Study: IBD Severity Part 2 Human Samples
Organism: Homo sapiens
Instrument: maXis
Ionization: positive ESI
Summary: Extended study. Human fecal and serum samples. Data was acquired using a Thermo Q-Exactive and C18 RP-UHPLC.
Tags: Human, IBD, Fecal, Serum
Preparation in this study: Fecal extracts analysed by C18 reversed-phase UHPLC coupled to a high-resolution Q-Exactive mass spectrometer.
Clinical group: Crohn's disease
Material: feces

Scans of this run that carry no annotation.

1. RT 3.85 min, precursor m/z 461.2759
mz_values = np.array([67.015, 80.054, 87.044, 89.059, 99.985, 117.093, 133.086, 134.088, 144.077, 146.094, 166.090, 177.112, 188.104, 210.116, 221.138, 254.143, 283.176, 287.128, 336.164, 347.169, 350.140, 419.229])
intensity_values = np.array([72, 69, 62, 609, 41, 42, 999, 57, 830, 118, 271, 476, 164, 67, 79, 46, 50, 43, 46, 53, 42, 82])

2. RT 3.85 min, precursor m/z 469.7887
mz_values = np.array([89.058, 133.087, 134.089, 136.074, 144.078, 156.078, 166.091, 177.109, 188.103, 221.138, 240.116, 343.165, 344.175, 345.176, 346.176, 349.206, 447.230, 456.188, 467.241, 468.248])
intensity_values = np.array([188, 135, 45, 41, 273, 73, 187, 107, 71, 95, 53, 161, 999, 289, 90, 44, 64, 41, 53, 408])

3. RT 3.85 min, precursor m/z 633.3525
mz_values = np.array([89.058, 133.087, 171.151, 173.085, 173.126, 177.115, 217.104, 290.945, 371.224, 468.206, 548.212, 601.583, 630.325, 630.835, 631.344])
intensity_values = np.array([394, 482, 179, 152, 144, 193, 179, 186, 144, 174, 152, 152, 999, 563, 372])

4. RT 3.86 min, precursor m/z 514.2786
mz_values = np.array([89.061, 243.120, 355.094, 356.099, 463.212, 511.277, 511.753, 512.152, 512.211, 512.284])
intensity_values = np.array([631, 688, 650, 659, 829, 942, 999, 764, 594, 791])

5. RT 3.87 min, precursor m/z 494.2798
mz_values = np.array([89.059, 133.086, 144.077, 166.090, 177.112, 188.106, 210.115, 475.230, 491.261, 491.763, 492.260, 492.767])
intensity_values = np.array([249, 342, 151, 212, 148, 113, 129, 153, 999, 596, 335, 161])

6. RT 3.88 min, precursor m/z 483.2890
mz_values = np.array([80.053, 89.060, 102.066, 124.081, 131.071, 133.086, 134.091, 144.077, 155.100, 166.091, 175.097, 177.112, 188.105, 210.114, 221.139, 265.162, 347.170, 434.202])
intensity_values = np.array([46, 661, 57, 89, 45, 999, 58, 468, 42, 341, 40, 592, 140, 129, 221, 65, 46, 42])

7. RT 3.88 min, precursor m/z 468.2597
mz_values = np.array([89.060, 271.146, 285.161, 286.166, 343.166, 344.173, 345.176])
intensity_values = np.array([41, 48, 237, 65, 172, 999, 237])

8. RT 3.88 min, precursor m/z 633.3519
mz_values = np.array([89.059, 113.062, 117.090, 120.081, 131.067, 133.086, 154.060, 175.095, 177.112, 221.134, 229.155, 243.115, 287.144, 303.137, 311.080, 405.200, 481.263, 538.819, 584.294, 630.325, 630.826, 631.343])
intensity_values = np.array([268, 192, 249, 217, 189, 660, 195, 295, 387, 195, 176, 176, 171, 181, 314, 173, 187, 171, 217, 999, 875, 255])

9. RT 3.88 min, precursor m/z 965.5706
mz_values = np.array([89.061, 133.083, 177.112, 355.046, 961.603, 962.553])
intensity_values = np.array([970, 686, 862, 823, 999, 980])

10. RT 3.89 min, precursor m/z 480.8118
mz_values = np.array([87.045, 89.060, 124.081, 131.069, 133.086, 134.089, 144.077, 155.100, 166.090, 177.112, 188.104, 199.093, 210.117, 221.139, 265.163, 283.175, 419.218, 434.221, 479.245])
intensity_values = np.array([47, 792, 67, 77, 999, 91, 515, 65, 245, 550, 82, 51, 41, 225, 44, 40, 44, 45, 80])

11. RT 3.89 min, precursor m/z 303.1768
mz_values = np.array([80.052, 94.065, 97.056, 120.081, 121.089, 124.076, 125.080, 138.091, 162.093, 180.102, 181.105, 186.118, 190.040, 199.086, 213.068, 215.041, 229.096, 229.129, 257.127])
intensity_values = np.array([47, 63, 42, 281, 208, 441, 67, 196, 56, 999, 94, 52, 42, 40, 48, 42, 53, 70, 42])

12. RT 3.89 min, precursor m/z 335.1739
mz_values = np.array([124.075, 145.019, 210.113, 218.098, 229.133, 233.071, 240.108, 241.098, 242.101, 243.113, 244.124, 255.114, 257.045, 257.128, 258.130, 277.094, 283.107, 285.122, 286.129, 303.133, 333.065, 333.145])
intensity_values = np.array([96, 66, 94, 70, 205, 177, 89, 115, 105, 182, 69, 93, 62, 999, 136, 119, 121, 661, 151, 222, 752, 74])

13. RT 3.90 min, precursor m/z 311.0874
mz_values = np.array([65.039, 92.049, 93.055, 108.044, 109.047, 127.050, 141.054, 154.061, 155.068, 156.011, 156.077, 157.079, 173.058, 218.023, 245.104])
intensity_values = np.array([55, 445, 44, 705, 47, 56, 87, 175, 61, 222, 999, 65, 131, 55, 61])

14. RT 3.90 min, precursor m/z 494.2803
mz_values = np.array([89.060, 133.085, 144.076, 166.091, 177.110, 188.103, 331.193, 491.262, 491.766, 492.264])
intensity_values = np.array([325, 315, 149, 225, 112, 182, 82, 999, 538, 190])

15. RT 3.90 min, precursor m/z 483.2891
mz_values = np.array([87.045, 89.060, 116.070, 131.070, 133.086, 134.091, 135.103, 144.076, 155.097, 166.091, 177.112, 178.118, 188.100, 210.117, 221.139, 232.127, 239.148, 265.163, 283.175, 331.168, 385.046, 434.214])
intensity_values = np.array([82, 999, 59, 82, 973, 109, 55, 707, 135, 316, 692, 64, 167, 78, 112, 60, 56, 65, 65, 80, 145, 80])

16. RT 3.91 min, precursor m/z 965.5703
mz_values = np.array([311.092, 333.059, 897.072, 961.609])
intensity_values = np.array([700, 638, 597, 999])

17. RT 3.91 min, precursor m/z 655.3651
mz_values = np.array([89.059, 127.041, 133.086, 145.050, 177.115, 203.033, 271.082, 289.091, 290.098, 305.154, 311.081, 341.148, 343.161, 349.191, 393.216, 397.118, 525.305, 553.545, 564.296, 652.343, 652.849, 653.303])
intensity_values = np.array([149, 207, 353, 288, 274, 535, 147, 266, 131, 160, 138, 223, 347, 123, 128, 144, 142, 139, 122, 595, 679, 999])

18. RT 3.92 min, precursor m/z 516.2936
mz_values = np.array([89.059, 133.086, 144.076, 166.090, 177.112, 188.103, 513.273, 513.777, 514.274])
intensity_values = np.array([380, 447, 263, 319, 256, 155, 999, 708, 322])

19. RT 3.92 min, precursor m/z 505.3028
mz_values = np.array([87.044, 89.060, 131.069, 133.086, 144.077, 155.099, 166.090, 175.095, 177.112, 188.103, 210.116, 221.139, 222.145, 229.115, 232.126, 254.146, 265.164, 463.248])
intensity_values = np.array([87, 793, 63, 999, 479, 49, 492, 79, 759, 277, 105, 237, 49, 50, 52, 43, 48, 48])

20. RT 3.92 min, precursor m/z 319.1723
mz_values = np.array([106.066, 108.079, 120.079, 124.075, 132.083, 134.060, 135.066, 136.075, 148.075, 149.079, 150.089, 166.086, 167.091, 176.071, 194.080, 259.142])
intensity_values = np.array([193, 58, 85, 75, 82, 368, 100, 65, 999, 95, 96, 568, 47, 147, 419, 47])

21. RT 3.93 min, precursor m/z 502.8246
mz_values = np.array([80.056, 87.045, 89.059, 102.068, 117.090, 122.064, 124.084, 131.071, 133.086, 134.088, 144.077, 155.099, 166.090, 175.094, 177.111, 188.102, 210.118, 221.139, 283.177, 331.172, 375.204, 501.261])
intensity_values = np.array([44, 53, 820, 73, 45, 46, 90, 54, 999, 56, 546, 44, 384, 44, 488, 137, 50, 138, 75, 42, 47, 66])

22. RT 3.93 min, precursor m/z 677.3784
mz_values = np.array([89.059, 120.082, 131.067, 133.086, 177.112, 217.110, 221.135, 243.124, 320.691, 333.060, 482.266, 516.778, 578.446, 607.342, 666.378, 666.872, 674.356, 674.857, 675.150, 675.295, 675.368, 675.853])
intensity_values = np.array([196, 87, 117, 639, 141, 85, 114, 91, 82, 120, 94, 91, 87, 92, 101, 150, 999, 365, 286, 105, 208, 87])

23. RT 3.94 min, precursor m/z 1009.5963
mz_values = np.array([133.086, 490.223, 928.617, 1005.612, 1006.625])
intensity_values = np.array([999, 805, 833, 874, 833])

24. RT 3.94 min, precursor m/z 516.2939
mz_values = np.array([89.060, 133.086, 144.077, 166.090, 177.112, 221.139, 513.275, 513.776, 514.276])
intensity_values = np.array([296, 633, 376, 247, 231, 117, 999, 841, 384])

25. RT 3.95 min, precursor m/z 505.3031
mz_values = np.array([89.060, 124.081, 133.086, 134.090, 144.076, 166.090, 175.096, 177.113, 178.114, 188.103, 210.117, 221.138, 232.128, 254.142, 283.176, 503.266])
intensity_values = np.array([553, 44, 999, 46, 594, 378, 48, 492, 56, 114, 79, 167, 93, 60, 41, 42])

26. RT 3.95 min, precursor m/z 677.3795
mz_values = np.array([89.061, 117.092, 133.087, 137.059, 177.110, 195.124, 239.153, 245.138, 254.154, 287.150, 349.198, 419.229, 543.667, 575.258, 606.641, 613.338, 664.425, 674.354, 674.857, 675.155, 675.234, 675.364])
intensity_values = np.array([82, 169, 433, 114, 227, 136, 144, 82, 106, 91, 107, 94, 92, 76, 108, 110, 92, 999, 300, 150, 88, 288])

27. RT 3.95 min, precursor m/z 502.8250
mz_values = np.array([80.054, 87.045, 89.060, 102.067, 122.064, 124.081, 133.086, 144.076, 146.091, 155.097, 166.090, 177.111, 178.116, 188.103, 219.123, 221.139, 261.133, 265.165, 277.092, 287.146, 462.447, 501.249])
intensity_values = np.array([55, 89, 588, 50, 46, 75, 999, 423, 50, 104, 179, 482, 104, 74, 44, 262, 43, 62, 49, 71, 44, 77])

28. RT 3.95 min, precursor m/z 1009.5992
mz_values = np.array([80.949, 89.059, 517.243, 625.573, 662.475, 716.379, 1005.615])
intensity_values = np.array([558, 999, 725, 608, 598, 598, 872])

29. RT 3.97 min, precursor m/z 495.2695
mz_values = np.array([99.044, 119.085, 133.101, 135.117, 145.101, 157.100, 159.117, 161.097, 171.117, 175.149, 183.116, 185.132, 187.111, 199.147, 201.127, 227.141, 247.132, 255.171, 273.183, 285.185, 311.201, 371.221])
intensity_values = np.array([402, 318, 542, 392, 211, 373, 452, 273, 406, 999, 234, 314, 200, 266, 692, 229, 967, 208, 299, 204, 284, 338])

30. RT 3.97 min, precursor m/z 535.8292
mz_values = np.array([67.015, 89.060, 131.070, 133.086, 134.091, 144.077, 155.098, 166.090, 177.111, 188.104, 210.115, 221.136, 232.129, 239.147, 265.170, 309.189, 525.286])
intensity_values = np.array([86, 889, 165, 783, 117, 999, 75, 918, 826, 419, 265, 157, 104, 73, 85, 72, 88])

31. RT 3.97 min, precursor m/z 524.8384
mz_values = np.array([87.044, 89.060, 90.063, 102.066, 122.065, 131.072, 133.086, 144.077, 155.099, 166.089, 175.094, 177.112, 178.116, 188.103, 199.125, 210.117, 221.139, 232.129, 239.104, 265.165, 375.211, 523.272])
intensity_values = np.array([81, 694, 57, 50, 86, 61, 999, 634, 83, 376, 54, 666, 52, 160, 65, 59, 228, 74, 66, 70, 49, 76])

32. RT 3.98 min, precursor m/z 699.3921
mz_values = np.array([89.059, 90.061, 133.086, 177.113, 221.148, 254.164, 287.149, 288.926, 477.225, 501.236, 507.277, 525.285, 538.805, 569.325, 613.250, 644.008, 654.181, 696.310, 696.367, 696.866, 697.385, 697.865])
intensity_values = np.array([434, 137, 971, 337, 147, 150, 135, 166, 160, 131, 145, 185, 183, 179, 202, 199, 160, 158, 617, 999, 222, 174])

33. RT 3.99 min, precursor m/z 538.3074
mz_values = np.array([89.060, 133.086, 144.076, 166.090, 177.112, 188.103, 535.288, 535.792, 536.286])
intensity_values = np.array([459, 606, 403, 424, 360, 240, 999, 538, 316])

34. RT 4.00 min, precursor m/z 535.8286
mz_values = np.array([87.043, 89.060, 102.069, 124.080, 131.069, 133.086, 144.076, 155.100, 166.090, 177.112, 188.103, 199.122, 210.119, 232.130, 254.146, 265.165, 309.190, 393.213, 513.273, 514.231, 527.302, 527.795])
intensity_values = np.array([93, 490, 210, 112, 111, 999, 495, 91, 355, 631, 119, 68, 231, 164, 78, 110, 68, 76, 113, 67, 71, 64])

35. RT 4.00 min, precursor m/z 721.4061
mz_values = np.array([87.044, 89.058, 133.086, 174.090, 177.114, 274.145, 287.141, 327.671, 393.207, 437.231, 471.155, 473.208, 525.285, 585.182, 601.261, 710.400, 718.329, 718.379, 718.889, 719.274, 719.336, 719.388])
intensity_values = np.array([178, 284, 961, 183, 423, 147, 137, 137, 211, 423, 137, 149, 243, 142, 149, 139, 569, 999, 975, 240, 303, 685])

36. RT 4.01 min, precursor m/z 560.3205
mz_values = np.array([89.060, 133.087, 144.077, 166.090, 177.112, 188.104, 210.117, 221.139, 232.131, 557.299, 557.803, 558.303])
intensity_values = np.array([580, 674, 686, 419, 365, 407, 188, 214, 165, 999, 565, 333])

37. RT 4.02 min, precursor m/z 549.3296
mz_values = np.array([89.060, 131.070, 133.086, 134.089, 144.077, 155.099, 166.090, 175.097, 177.112, 188.103, 210.115, 221.139, 232.129, 265.166, 283.178])
intensity_values = np.array([717, 71, 999, 88, 418, 90, 596, 50, 511, 256, 146, 194, 66, 63, 40])

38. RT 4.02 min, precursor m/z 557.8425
mz_values = np.array([89.060, 122.063, 131.070, 133.086, 134.089, 144.077, 166.090, 177.111, 188.104, 210.117, 221.138, 232.131, 254.145, 265.164, 276.154, 283.173, 349.181, 549.315, 549.817, 556.290])
intensity_values = np.array([621, 83, 52, 999, 87, 630, 479, 746, 634, 309, 166, 252, 96, 147, 70, 63, 53, 137, 62, 53])

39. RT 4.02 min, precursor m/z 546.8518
mz_values = np.array([89.060, 117.093, 131.071, 133.086, 134.089, 144.077, 155.097, 166.090, 175.096, 177.111, 188.104, 210.115, 221.137, 232.130, 254.142, 265.162, 545.282])
intensity_values = np.array([541, 46, 60, 999, 74, 438, 61, 418, 52, 470, 213, 101, 114, 62, 56, 79, 70])

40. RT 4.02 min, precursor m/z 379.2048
mz_values = np.array([89.060, 100.992, 121.101, 164.081, 166.088, 174.072, 196.087, 207.049, 218.100, 227.103, 233.071, 240.112, 262.124, 271.126, 277.096, 284.138, 300.155, 301.163, 321.122, 324.093, 348.128, 365.147])
intensity_values = np.array([547, 352, 250, 239, 246, 489, 434, 236, 407, 219, 239, 855, 999, 270, 622, 308, 961, 369, 311, 287, 236, 308])

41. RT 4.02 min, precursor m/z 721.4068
mz_values = np.array([87.045, 89.059, 117.095, 133.086, 134.088, 177.111, 178.117, 221.136, 229.155, 283.177, 287.145, 305.175, 351.203, 425.776, 525.291, 569.314, 718.364, 718.884, 718.971, 719.307, 719.357, 719.389])
intensity_values = np.array([224, 286, 265, 814, 191, 999, 200, 188, 373, 245, 349, 191, 200, 185, 212, 307, 692, 927, 212, 215, 230, 376])

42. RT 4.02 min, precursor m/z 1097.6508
mz_values = np.array([1093.677])
intensity_values = np.array([999])

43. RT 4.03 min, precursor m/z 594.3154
mz_values = np.array([155.072, 227.110, 248.147, 362.233, 436.223, 458.738, 474.783, 480.732, 546.273, 546.774, 560.309, 560.810, 561.315, 561.809, 568.292, 568.790, 569.294, 569.796, 590.810, 591.312])
intensity_values = np.array([47, 48, 46, 43, 54, 46, 47, 50, 89, 53, 999, 561, 296, 100, 989, 366, 287, 81, 74, 91])

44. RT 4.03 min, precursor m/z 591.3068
mz_values = np.array([89.059, 133.087, 177.111, 181.047, 309.111, 436.219, 466.233, 467.243, 508.881, 557.297, 557.797, 560.304, 560.808, 561.306, 568.290, 568.794, 569.294, 570.063, 588.310])
intensity_values = np.array([110, 144, 75, 53, 57, 58, 80, 64, 51, 104, 60, 677, 453, 109, 999, 483, 234, 53, 86])

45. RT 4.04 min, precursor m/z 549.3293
mz_values = np.array([73.065, 87.044, 89.059, 90.063, 102.069, 131.069, 133.085, 134.088, 144.077, 155.101, 166.090, 177.113, 188.103, 210.119, 221.140, 222.143, 232.128, 254.146, 265.165, 303.170, 375.198, 503.269])
intensity_values = np.array([48, 81, 532, 50, 98, 71, 999, 54, 621, 48, 510, 512, 212, 249, 95, 60, 116, 84, 55, 97, 69, 108])

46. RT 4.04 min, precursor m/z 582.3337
mz_values = np.array([89.060, 133.086, 144.077, 166.089, 177.113, 188.103, 221.138, 232.131, 579.314, 579.819, 580.323])
intensity_values = np.array([283, 744, 733, 606, 410, 507, 202, 292, 999, 510, 149])

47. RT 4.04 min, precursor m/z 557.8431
mz_values = np.array([80.055, 87.044, 89.060, 102.068, 111.072, 117.090, 124.080, 131.070, 133.086, 144.078, 146.093, 155.099, 164.105, 166.091, 168.105, 177.113, 199.125, 221.137, 265.161])
intensity_values = np.array([47, 106, 406, 175, 63, 65, 217, 63, 999, 53, 112, 240, 43, 63, 81, 512, 104, 95, 68])

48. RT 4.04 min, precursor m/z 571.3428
mz_values = np.array([87.044, 89.060, 124.083, 131.070, 133.086, 134.089, 144.077, 166.090, 175.097, 177.112, 178.115, 188.103, 210.116, 221.139, 222.141, 232.128, 254.143, 265.167, 309.191])
intensity_values = np.array([79, 599, 66, 46, 999, 127, 833, 541, 71, 664, 46, 459, 164, 220, 54, 133, 65, 102, 80])

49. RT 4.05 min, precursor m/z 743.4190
mz_values = np.array([73.028, 89.059, 133.086, 177.113, 195.123, 221.139, 226.956, 229.152, 283.172, 309.158, 464.266, 582.320, 632.674, 740.260, 740.394, 740.897, 741.393])
intensity_values = np.array([148, 352, 999, 354, 111, 243, 122, 225, 208, 183, 137, 119, 133, 216, 449, 627, 258])

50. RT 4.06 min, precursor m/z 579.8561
mz_values = np.array([87.045, 89.060, 133.086, 144.077, 166.090, 175.094, 177.112, 188.104, 210.117, 221.139, 232.130, 254.143, 276.158, 309.189, 571.332])
intensity_values = np.array([64, 522, 999, 789, 876, 80, 374, 601, 322, 326, 293, 138, 58, 67, 199])

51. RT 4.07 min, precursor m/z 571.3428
mz_values = np.array([87.043, 89.060, 90.064, 131.072, 133.086, 134.090, 144.078, 166.090, 175.096, 177.113, 178.114, 188.104, 199.125, 210.116, 221.138, 232.129, 254.143, 261.134, 265.163, 391.195, 567.287, 569.320])
intensity_values = np.array([74, 894, 57, 42, 999, 53, 744, 641, 85, 711, 66, 228, 61, 138, 148, 111, 47, 50, 80, 48, 60, 48])

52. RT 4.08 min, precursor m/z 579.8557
mz_values = np.array([73.029, 87.043, 89.060, 90.063, 102.067, 117.091, 124.080, 133.085, 134.089, 144.077, 146.094, 155.099, 166.091, 168.107, 175.095, 177.112, 178.117, 188.103, 199.124, 210.117, 221.139, 265.163])
intensity_values = np.array([48, 110, 490, 52, 174, 72, 157, 999, 48, 185, 114, 204, 210, 72, 47, 573, 46, 83, 103, 59, 165, 56])

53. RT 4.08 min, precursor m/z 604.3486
mz_values = np.array([89.059, 133.086, 144.077, 166.090, 177.113, 188.103, 210.116, 221.138, 232.131, 254.143, 462.202, 463.210, 464.217, 465.217, 587.286, 588.289, 593.337, 601.325, 601.835, 602.331])
intensity_values = np.array([729, 671, 710, 836, 335, 561, 268, 157, 357, 218, 235, 415, 755, 194, 999, 293, 140, 989, 663, 368])

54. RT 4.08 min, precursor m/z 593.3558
mz_values = np.array([87.043, 89.060, 117.091, 131.070, 133.086, 134.090, 144.078, 166.090, 175.097, 177.112, 188.103, 199.127, 210.117, 221.139, 232.130, 254.142, 265.166, 343.166, 344.168, 466.232, 467.240, 591.316])
intensity_values = np.array([52, 648, 50, 56, 999, 49, 608, 587, 53, 597, 358, 55, 220, 233, 144, 75, 63, 425, 62, 85, 84, 720])

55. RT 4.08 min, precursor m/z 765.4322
mz_values = np.array([89.059, 133.085, 177.112, 212.073, 221.142, 310.194, 371.226, 437.239, 604.332, 657.389, 672.319, 751.474, 762.317, 762.389, 762.910, 763.912])
intensity_values = np.array([701, 900, 999, 192, 242, 228, 222, 222, 361, 215, 198, 195, 202, 195, 334, 238])

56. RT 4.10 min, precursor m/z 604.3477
mz_values = np.array([89.060, 133.086, 134.089, 144.078, 166.090, 177.112, 188.103, 210.116, 221.136, 232.129, 254.141, 462.205, 463.210, 464.218, 587.287, 588.287, 601.327, 601.830, 602.336])
intensity_values = np.array([498, 999, 133, 708, 801, 474, 604, 312, 166, 308, 166, 231, 167, 342, 443, 134, 912, 466, 225])

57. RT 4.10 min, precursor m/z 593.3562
mz_values = np.array([89.059, 133.086, 144.077, 166.090, 177.111, 188.103, 210.116, 221.138, 343.166, 344.170, 466.235, 467.241, 468.245, 591.318])
intensity_values = np.array([127, 237, 140, 134, 135, 91, 57, 66, 705, 151, 135, 164, 42, 999])

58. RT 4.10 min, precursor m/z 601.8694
mz_values = np.array([89.059, 131.069, 133.086, 134.089, 144.077, 166.090, 177.112, 188.103, 210.117, 221.139, 232.129, 254.142, 265.167, 276.155, 298.167, 309.188, 462.205, 463.208, 464.219, 587.287, 593.342, 593.848])
intensity_values = np.array([736, 95, 999, 79, 563, 800, 490, 604, 258, 284, 178, 106, 100, 135, 92, 82, 84, 116, 359, 285, 142, 85])

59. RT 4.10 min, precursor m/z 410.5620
mz_values = np.array([89.058, 133.087, 144.077, 166.090, 177.113, 240.114, 262.125, 271.131, 277.096, 287.100, 316.978, 335.865, 345.148, 350.173, 393.237, 393.867, 396.867, 408.882])
intensity_values = np.array([174, 168, 154, 174, 245, 161, 150, 154, 201, 150, 118, 160, 124, 114, 118, 181, 118, 999])

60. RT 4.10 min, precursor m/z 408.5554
mz_values = np.array([87.040, 89.059, 124.081, 133.086, 137.059, 166.089, 168.107, 174.073, 196.086, 218.100, 233.068, 240.118, 249.168, 251.080, 253.074, 262.124, 284.136, 292.088, 299.155, 393.874])
intensity_values = np.array([286, 999, 279, 801, 215, 247, 286, 363, 289, 469, 314, 349, 226, 462, 247, 272, 237, 265, 240, 363])

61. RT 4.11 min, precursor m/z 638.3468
mz_values = np.array([226.120, 229.155, 230.159, 345.144, 346.150, 358.197, 469.226, 470.227, 471.234, 514.222, 515.223, 587.286, 604.336, 604.841, 605.350, 612.316, 612.825, 613.315, 634.842, 635.279, 635.335, 635.855])
intensity_values = np.array([60, 406, 60, 999, 95, 46, 80, 418, 90, 94, 68, 73, 571, 269, 63, 339, 89, 46, 114, 120, 50, 72])

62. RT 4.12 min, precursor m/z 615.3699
mz_values = np.array([87.044, 89.060, 102.068, 117.091, 124.081, 131.071, 133.086, 134.089, 144.077, 146.092, 155.099, 166.091, 175.095, 177.112, 188.103, 199.125, 210.117, 221.138, 232.129, 254.144, 365.148, 613.299])
intensity_values = np.array([79, 607, 67, 100, 47, 59, 999, 89, 519, 56, 83, 525, 75, 626, 300, 95, 225, 282, 146, 74, 51, 514])

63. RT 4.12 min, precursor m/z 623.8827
mz_values = np.array([133.086, 373.177, 589.303, 622.029])
intensity_values = np.array([50, 53, 57, 999])
